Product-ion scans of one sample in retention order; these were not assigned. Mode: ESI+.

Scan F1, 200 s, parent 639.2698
**tall (>30%)** 257.056, 275.068, 439.161
**medium (5-30%)** 136.998, 239.045, 258.059, 297.155, 319.137, 363.173, 440.161, 441.165, 458.215, 636.296, 637.312, 637.363
**short (<5%)** 70.035, 177.014, 185.075, 240.149, 263.154, 276.069, 279.054, 293.163, 363.133, 367.193, 381.185, 387.192, 436.167, 442.183, 456.218, 476.228, 485.169, 536.251, 569.195, 627.308, 636.369

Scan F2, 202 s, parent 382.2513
**tall (>30%)** 210.132, 382.251
**medium (5-30%)** 140.048, 150.105, 164.123, 181.062, 211.134, 364.241, 365.139, 380.204
**short (<5%)** 70.035, 94.038, 95.020, 95.058, 110.049, 132.084, 136.053, 137.001, 137.035, 143.063, 148.011, 149.074, 159.095, 176.098, 195.080, 203.057, 206.065, 230.045, 253.089, 257.057, 275.069, 301.104, 319.142, 365.199, 380.241, 380.269

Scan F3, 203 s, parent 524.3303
**tall (>30%)** 421.264, 480.338
**medium (5-30%)** 95.033, 113.044, 137.001, 194.062, 403.256, 422.268, 423.279, 481.344, 482.356, 521.268
**short (<5%)** 83.055, 145.076, 154.114, 157.064, 165.034, 187.067, 214.075, 251.120, 256.143, 259.074, 277.084, 278.123, 293.173, 295.134, 303.121, 323.136, 325.194, 361.170, 393.185, 421.194, 424.278, 437.263, 505.230, 522.288

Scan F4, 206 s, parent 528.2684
**tall (>30%)** 304.143, 528.267
**medium (5-30%)** 137.000, 194.063, 208.079, 247.082, 305.146, 375.218, 376.223, 392.248, 393.248
**short (<5%)** 225.106, 248.086, 321.166, 443.252, 509.241, 511.235, 525.287, 526.284

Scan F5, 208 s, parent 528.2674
**tall (>30%)** 194.063, 528.267
**medium (5-30%)** 137.000, 155.096, 172.125, 195.066, 247.085, 308.151, 318.160, 375.221, 392.248, 443.243
**short (<5%)** 138.003, 304.142, 359.165, 376.221, 393.251, 510.260, 511.247

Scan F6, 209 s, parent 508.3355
**tall (>30%)** 113.045, 405.269, 464.344
**medium (5-30%)** 95.033, 406.271, 465.347, 466.356
**short (<5%)** 121.051, 265.142, 267.155, 305.179, 387.188, 407.278, 421.269, 487.205, 508.332

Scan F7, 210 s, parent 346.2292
**tall (>30%)** 346.229
**medium (5-30%)** 190.141, 328.216
**short (<5%)** 79.025, 83.058, 95.060, 107.057, 111.053, 131.061, 132.056, 140.083, 140.997, 142.978, 167.086, 171.056, 171.102, 172.113, 174.109, 177.075, 186.095, 191.145, 196.089, 215.048, 246.135, 313.177, 314.258, 330.199

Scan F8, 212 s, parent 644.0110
**tall (>30%)** 361.167
**medium (5-30%)** 299.165, 300.166, 315.160, 343.157, 362.169, 425.202, 426.208, 432.172
**short (<5%)** 146.037, 169.053, 194.063, 213.049, 272.114, 274.131, 281.150, 297.148, 316.163, 317.179, 321.150, 325.146, 363.176, 387.179, 642.308, 644.013

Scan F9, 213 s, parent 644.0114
**tall (>30%)** 299.163, 361.167
**medium (5-30%)** 300.168, 315.159, 343.157, 344.156, 362.171, 425.202, 426.206
**short (<5%)** 146.037, 159.069, 169.056, 170.061, 231.059, 274.131, 288.149, 297.150, 298.147, 317.175, 325.147, 326.149, 427.201, 432.166, 644.008

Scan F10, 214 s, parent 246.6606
**tall (>30%)** 95.032, 121.015, 139.027, 198.106
**medium (5-30%)** 81.040, 83.057, 91.026, 93.016, 93.042, 95.057, 97.013, 105.043, 107.058, 119.060, 121.051, 133.077, 140.032, 154.113, 199.107, 225.071, 243.172
**short (<5%)** 60.050, 67.022, 69.039, 79.024, 97.047, 107.031, 109.047, 122.019, 147.094, 161.110, 175.103, 175.124, 187.106, 193.041, 234.182

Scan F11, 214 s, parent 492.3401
**tall (>30%)** 113.045, 389.272, 448.348
**medium (5-30%)** 95.032, 225.070, 251.125, 263.199, 284.147, 390.277, 393.235, 449.350, 452.306
**short (<5%)** 111.054, 114.047, 123.093, 135.056, 147.093, 157.064, 165.105, 391.281, 394.235, 405.269, 450.353, 489.254, 492.340

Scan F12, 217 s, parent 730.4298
**tall (>30%)** 194.063, 417.184, 418.190, 730.429
**medium (5-30%)** 137.000, 223.093, 237.108, 282.169, 419.194, 540.306, 541.309, 612.329, 613.331, 712.418
**short (<5%)** 195.068, 206.065, 207.069, 208.081, 209.075, 224.096, 238.111, 251.123, 259.119, 265.142, 283.172, 316.179, 388.201, 420.193, 488.300, 506.312, 694.409, 695.408, 709.387, 713.421, 727.401, 728.409

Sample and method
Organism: Ramaria flavobrunnescens var. aromatica
Instrument: impact HD
Study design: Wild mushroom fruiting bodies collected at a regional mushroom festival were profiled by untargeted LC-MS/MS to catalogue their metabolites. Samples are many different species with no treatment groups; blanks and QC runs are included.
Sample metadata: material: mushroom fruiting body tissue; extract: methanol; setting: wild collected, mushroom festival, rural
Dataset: Mount Pisgah Mushrooms 2019 Samples
Repository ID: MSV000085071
